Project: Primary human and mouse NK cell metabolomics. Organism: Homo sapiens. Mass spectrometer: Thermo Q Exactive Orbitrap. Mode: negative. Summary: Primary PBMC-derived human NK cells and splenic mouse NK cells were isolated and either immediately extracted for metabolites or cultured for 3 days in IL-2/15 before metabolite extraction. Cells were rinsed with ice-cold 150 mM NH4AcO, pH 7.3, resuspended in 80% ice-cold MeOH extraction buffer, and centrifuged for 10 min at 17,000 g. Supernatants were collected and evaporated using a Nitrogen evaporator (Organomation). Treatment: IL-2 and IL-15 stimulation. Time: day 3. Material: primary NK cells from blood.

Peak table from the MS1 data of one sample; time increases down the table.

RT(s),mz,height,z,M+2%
358,387.992,2.1e4,-,-
358,638.171,1.9e4,-,-
358,819.242,1.8e4,-,-
358,595.084,1.8e4,-,-
358,125.898,1.7e4,-,-
358,174.075,1.6e4,-,-
358,166.016,1.6e4,-,-
358,207.049,1.6e4,-,-
358,282.097,1.6e4,-,-
358,445.081,1.4e4,-,-
358,241.070,1.3e4,-,-
358,196.096,1.1e4,-,-
361,369.108,1.3e5,-,-
361,308.011,8.2e4,-,-
361,135.043,7.3e4,-,-
361,391.090,6.2e4,-,-
361,413.134,5.9e4,1,-
361,267.071,5.6e4,-,-
361,784.145,5.6e4,-,-
361,96.958,4.7e4,-,-
361,251.040,4.5e4,-,-
361,171.995,3.4e4,-,-
361,260.038,3.2e4,-,-
361,220.045,2.8e4,-,-
361,372.152,2.2e4,-,-
361,258.014,2.1e4,-,-
361,301.994,2.0e4,-,-
361,467.076,1.7e4,-,-
361,292.890,1.3e4,-,-
361,122.031,1.3e4,-,-
364,361.005,9.5e4,-,-
364,360.128,8.1e4,-,-
364,367.092,7.8e4,-,-
364,137.985,7.7e4,-,-
364,348.003,2.2e4,-,-
364,155.945,2.0e4,-,-
364,114.935,1.7e4,-,-
364,220.006,1.3e4,-,-
368,282.032,3.0e4,-,-
368,154.958,1.3e4,-,-
371,283.028,1.2e5,-,-
371,188.938,5.8e4,-,-
371,366.107,5.6e4,-,-
371,90.970,5.1e4,-,-
371,228.930,3.9e4,-,-
371,312.009,3.7e4,-,-
371,355.096,3.5e4,-,-
371,156.942,2.5e4,-,-
371,272.017,2.4e4,-,-
371,166.047,2.3e4,-,-
371,349.160,2.2e4,-,-
371,140.976,2.0e4,-,-
371,74.992,1.8e4,-,-
371,222.913,1.8e4,-,-
371,261.107,1.8e4,-,-
371,153.015,1.8e4,-,-
371,280.901,1.6e4,-,-
371,204.912,1.6e4,-,-
371,180.956,1.5e4,-,-
371,290.028,1.5e4,-,-
371,298.912,1.4e4,-,-
371,140.964,1.3e4,-,-
371,125.023,1.3e4,-,-
371,137.034,1.1e4,-,-
374,258.040,4.3e4,-,-
374,74.989,2.1e4,-,-
374,164.029,1.7e4,-,-
374,105.044,1.3e4,-,-
374,121.050,1.1e4,-,-
374,103.997,1.1e4,-,-
374,125.899,1.1e4,-,-
378,100.039,2.1e5,-,-
378,166.033,1.5e5,-,-
378,338.002,1.3e5,-,-
378,204.030,1.3e5,-,-
378,375.124,1.3e5,-,-
378,353.080,1.1e5,-,-
378,200.055,7.3e4,-,-
378,326.089,4.9e4,-,-
378,249.015,4.1e4,-,-
378,149.013,3.9e4,-,-
378,169.988,3.4e4,-,-
378,309.994,3.1e4,-,-
378,270.002,2.8e4,-,-
378,291.983,2.6e4,-,-
378,338.053,2.4e4,-,-
378,294.063,2.3e4,-,-
378,459.044,2.1e4,-,-
378,393.072,1.9e4,-,-
378,248.019,1.6e4,-,-
378,159.039,1.5e4,-,-
378,139.013,1.2e4,-,-
378,146.986,1.1e4,-,-
378,114.956,1.0e4,-,-
378,260.128,1.0e4,-,-
381,221.996,2.1e5,-,-
381,223.993,7.6e4,-,-
381,204.086,5.7e4,-,-
381,173.091,4.0e4,-,-
381,189.001,4.0e4,-,-
384,245.113,1.6e5,-,-
384,224.011,9.8e4,-,-
387,224.978,1.9e5,-,-
387,192.987,1.6e5,-,-
387,163.023,8.7e4,-,-
387,371.134,6.8e4,-,-
387,208.984,6.4e4,-,-
387,103.002,5.7e4,-,-
387,322.081,5.3e4,-,-
387,136.876,5.2e4,-,-
387,138.874,5.2e4,-,-
387,369.118,5.2e4,-,-
387,163.060,3.5e4,-,-
387,112.986,2.6e4,-,-
387,96.991,2.0e4,-,-
390,117.018,2.1e5,-,-
390,124.013,2.0e5,-,-
390,321.097,1.9e5,-,-
390,303.000,1.8e5,-,-
390,168.834,1.6e5,-,-
390,142.997,1.5e5,-,-
390,269.013,1.4e5,-,-
390,172.828,1.4e5,-,-
390,166.011,1.2e5,-,-
390,334.990,6.5e4,-,-
390,174.827,4.7e4,-,-
390,145.012,3.5e4,-,-
390,144.028,3.4e4,-,-
390,211.000,3.4e4,-,-
393,368.134,2.1e5,-,-
393,284.047,2.0e5,-,-
393,316.979,1.7e5,-,-
393,417.177,1.6e5,1,32
393,132.866,1.5e5,-,-
393,293.174,1.5e5,1,-
393,358.089,1.1e5,-,-
393,328.167,1.0e5,-,-
393,267.033,7.7e4,-,-
393,288.907,7.4e4,-,-
393,122.071,7.4e4,-,-
393,226.011,6.7e4,-,-
393,157.035,6.4e4,-,-
393,363.021,5.9e4,-,-
393,367.138,5.8e4,-,-
393,272.087,5.3e4,-,-
393,292.025,4.7e4,-,-
393,294.992,3.9e4,-,-
393,132.898,3.4e4,-,-
393,171.076,3.3e4,-,-
393,330.164,3.3e4,-,-
393,242.102,2.9e4,-,-
393,216.122,2.6e4,-,-
393,210.981,2.5e4,-,-
397,266.802,1.9e5,-,-
397,172.956,1.7e5,-,-
397,257.923,1.7e5,-,-
397,286.910,1.6e5,-,-
397,314.904,1.6e5,-,-
397,197.956,1.6e5,-,-
397,332.914,1.6e5,-,-
397,167.833,1.6e5,-,-
397,148.862,1.4e5,-,-
397,360.021,1.4e5,-,-
397,320.018,1.4e5,-,-
397,282.044,1.3e5,-,-
397,421.928,1.2e5,-,-
397,166.834,1.1e5,-,-
397,154.946,1.1e5,-,-
397,317.024,1.0e5,-,-
397,259.919,1.0e5,-,-
397,229.070,9.4e4,-,-
397,361.972,8.8e4,-,-
397,419.931,8.5e4,-,-
397,306.011,7.8e4,-,-
397,209.932,7.8e4,-,-
397,275.934,7.6e4,-,-
397,272.794,7.5e4,-,-
397,262.782,7.3e4,-,-
397,423.925,6.2e4,-,-
397,233.923,5.9e4,-,-
397,184.936,5.5e4,-,-
397,406.899,4.8e4,-,-
397,360.086,4.0e4,-,-
397,146.862,3.7e4,-,-
397,226.107,3.3e4,-,-
397,377.084,3.3e4,-,-
397,338.061,3.3e4,-,-
397,213.087,3.2e4,-,-
397,365.966,3.0e4,-,-
397,110.924,2.7e4,-,-
397,109.940,2.7e4,-,-
397,573.058,2.6e4,-,-
397,188.055,2.4e4,-,-
397,112.921,2.2e4,-,-
397,114.018,2.2e4,-,-
400,152.882,1.9e5,-,-
400,98.965,1.7e5,-,-
400,150.885,1.7e5,-,-
400,260.034,1.5e5,-,-
400,361.005,1.4e5,-,-
